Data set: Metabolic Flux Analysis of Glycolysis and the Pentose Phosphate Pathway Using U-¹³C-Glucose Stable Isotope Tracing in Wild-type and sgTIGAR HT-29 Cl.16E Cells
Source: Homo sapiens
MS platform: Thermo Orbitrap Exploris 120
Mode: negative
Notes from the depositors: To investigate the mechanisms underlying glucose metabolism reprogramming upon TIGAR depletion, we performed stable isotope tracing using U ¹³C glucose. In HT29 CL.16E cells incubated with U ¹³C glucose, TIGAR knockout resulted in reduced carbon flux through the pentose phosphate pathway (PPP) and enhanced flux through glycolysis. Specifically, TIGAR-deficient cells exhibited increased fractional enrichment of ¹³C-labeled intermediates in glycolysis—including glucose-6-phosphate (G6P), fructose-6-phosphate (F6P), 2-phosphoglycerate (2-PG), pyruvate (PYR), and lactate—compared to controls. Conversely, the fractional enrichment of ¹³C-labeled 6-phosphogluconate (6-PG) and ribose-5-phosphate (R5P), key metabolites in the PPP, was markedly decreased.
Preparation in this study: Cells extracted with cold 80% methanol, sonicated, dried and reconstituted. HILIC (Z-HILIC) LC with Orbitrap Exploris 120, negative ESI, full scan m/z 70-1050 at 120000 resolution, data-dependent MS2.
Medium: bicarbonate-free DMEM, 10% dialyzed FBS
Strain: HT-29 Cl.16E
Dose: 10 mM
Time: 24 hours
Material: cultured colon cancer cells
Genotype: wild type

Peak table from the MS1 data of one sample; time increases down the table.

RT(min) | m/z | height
5.73 | 356.8615 | 2.1e5
5.74 | 298.8583 | 4.5e5
5.74 | 556.7867 | 3.4e5
5.74 | 88.0404 | 2.0e5
5.74 | 193.0264 | 1.3e6
5.74 | 318.8768 | 6.7e5
5.74 | 434.8517 | 3.0e5
5.74 | 826.7717 | 2.8e5
5.74 | 74.0247 | 2.4e5
5.74 | 279.9490 | 2.0e5
5.74 | 924.7473 | 1.9e5
5.75 | 336.8874 | 1.6e6
5.75 | 532.8410 | 1.3e6
5.75 | 450.8381 | 3.1e5
5.75 | 179.8844 | 2.9e5
5.75 | 168.9812 | 2.1e5
5.75 | 774.7221 | 2.1e5
5.75 | 203.0229 | 2.0e5
5.75 | 630.8182 | 8.0e5
5.75 | 198.8932 | 4.6e5
5.75 | 546.0740 | 2.0e5
5.76 | 197.8950 | 1.6e6
5.76 | 234.0286 | 8.9e5
5.76 | 728.7952 | 4.3e5
5.76 | 434.8641 | 1.7e6
5.76 | 194.9004 | 7.5e5
5.76 | 548.0810 | 3.4e5
5.76 | 548.8153 | 2.4e5
5.76 | 547.0771 | 2.1e5
5.76 | 545.0710 | 2.0e5
5.77 | 265.1479 | 4.6e5
5.77 | 750.7773 | 4.3e5
5.77 | 848.7538 | 3.0e5
5.77 | 532.8287 | 2.7e5
5.77 | 679.8057 | 1.9e5
5.77 | 152.9863 | 7.4e5
5.77 | 195.0331 | 5.6e5
5.78 | 632.2037 | 1.7e6
5.78 | 613.1399 | 9.6e5
5.78 | 618.1567 | 8.4e5
